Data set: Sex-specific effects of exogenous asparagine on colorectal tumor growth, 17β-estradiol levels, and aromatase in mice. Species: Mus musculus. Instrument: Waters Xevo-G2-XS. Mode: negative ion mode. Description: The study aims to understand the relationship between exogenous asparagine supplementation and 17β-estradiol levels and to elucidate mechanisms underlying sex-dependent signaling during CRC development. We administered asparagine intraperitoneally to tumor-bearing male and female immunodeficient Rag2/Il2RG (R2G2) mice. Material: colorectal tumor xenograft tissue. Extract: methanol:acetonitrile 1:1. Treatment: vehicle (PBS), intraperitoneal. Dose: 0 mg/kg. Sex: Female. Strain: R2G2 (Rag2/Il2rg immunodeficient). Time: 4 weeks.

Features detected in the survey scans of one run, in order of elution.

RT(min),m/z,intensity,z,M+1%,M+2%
3.16,281.247,1.4e4,1,20,-
3.17,957.589,1.2e4,1,47,-
3.19,476.277,9.6e4,1,21,-
3.19,789.546,2.5e4,1,26,6
3.20,466.328,1.1e4,1,26,5
3.20,512.298,1.1e4,1,26,8
3.21,452.277,2.6e5,1,16,3
3.23,450.262,6.2e4,1,19,-
3.25,438.297,1.6e4,1,20,4
3.27,151.025,1.2e5,1,5,-
3.32,190.016,3.6e4,1,15,5
3.39,267.074,1.1e6,1,9,1
3.39,535.154,6.5e4,1,20,4
3.39,267.365,1.4e4,-,-,-
3.39,135.029,2.2e4,1,8,-
3.39,803.233,1.7e4,1,34,10
3.53,187.042,2.3e5,1,6,-
3.53,186.043,4.3e4,-,-,-
3.53,89.023,2.0e4,1,5,-
3.69,189.038,1.7e4,1,8,-
3.80,243.062,1.3e4,-,-,-
3.84,524.297,9.4e4,1,20,4
3.86,522.281,2.2e4,1,25,-
3.93,619.287,2.5e4,1,31,19
3.94,599.319,2.7e5,1,20,4
3.96,597.306,3.2e4,1,28,-
3.96,597.301,3.1e4,1,28,-
4.00,571.286,2.8e4,1,26,6
4.12,164.070,3.6e4,1,10,-
4.14,282.083,9.3e4,1,14,-
4.15,1151.703,1.0e4,1,55,26
4.20,130.086,4.3e4,1,6,-
4.30,218.102,1.2e5,1,8,-
4.30,437.212,1.2e4,1,19,-
4.30,160.059,1.7e4,-,-,-
4.31,439.192,1.6e4,1,19,5
4.38,283.077,1.3e4,-,-,-
4.68,124.006,5.0e5,1,2,3
4.69,499.049,1.7e4,-,-,-
4.69,249.020,1.4e4,-,-,-
4.78,146.044,2.0e4,1,7,3
4.82,128.034,4.6e4,1,6,-
4.90,114.055,2.5e4,1,5,-
4.92,156.991,8.8e4,1,4,6
4.92,352.945,4.0e4,1,7,20
4.92,450.921,1.9e4,1,11,28
4.92,142.973,1.7e4,1,4,9
4.92,338.928,1.7e4,1,9,23
4.93,254.968,1.9e4,1,7,-
5.40,141.016,1.6e5,1,4,1
5.40,305.021,4.0e4,1,8,2
5.40,126.999,3.0e4,1,3,1
5.40,387.023,2.4e4,1,10,3
5.40,373.008,1.2e4,1,12,3
5.41,223.019,2.7e4,1,6,-
5.41,291.007,1.9e4,1,9,-
5.41,469.028,1.2e4,1,13,-
5.55,130.060,1.4e4,1,6,2
5.55,283.112,5.6e4,1,9,1
5.55,436.163,1.1e4,1,17,-
6.00,145.060,2.6e4,1,7,-
6.24,179.054,3.4e4,1,7,2
6.40,188.054,2.0e4,1,8,2
6.49,174.039,1.3e5,1,5,1
6.50,146.044,7.2e4,1,5,1
6.50,128.034,2.3e4,-,-,-
6.70,133.013,7.3e4,1,4,1
6.70,115.002,3.0e4,-,-,-
7.11,194.925,1.1e4,-,-,-
7.11,96.958,2.5e4,1,1,5
7.14,606.075,2.1e5,1,14,3
7.17,333.058,1.2e4,1,10,3
7.20,238.889,2.1e4,-,-,-
7.28,503.160,1.8e4,1,19,6
7.29,601.136,1.6e4,1,21,-
7.33,445.051,1.7e4,1,13,3
7.35,565.047,5.5e4,1,15,4
7.49,140.010,1.1e4,1,6,-
7.51,354.060,2.4e4,1,14,6
7.77,402.994,2.1e4,-,-,-
7.79,259.021,2.6e4,1,6,2
7.87,191.019,3.5e4,-,-,-
7.90,579.027,2.8e4,1,17,4
7.93,665.213,2.7e4,1,23,6
7.94,302.050,1.8e4,1,14,3
7.94,320.060,1.4e4,-,-,-
8.01,318.856,2.3e4,-,-,-
8.07,611.146,2.3e5,1,18,10
8.07,305.068,2.0e4,2,24,-
9.63,172.956,2.7e4,-,-,-
9.69,232.923,1.1e4,-,-,-
9.76,154.945,2.1e4,-,-,-
10.14,212.075,2.8e5,1,9,3
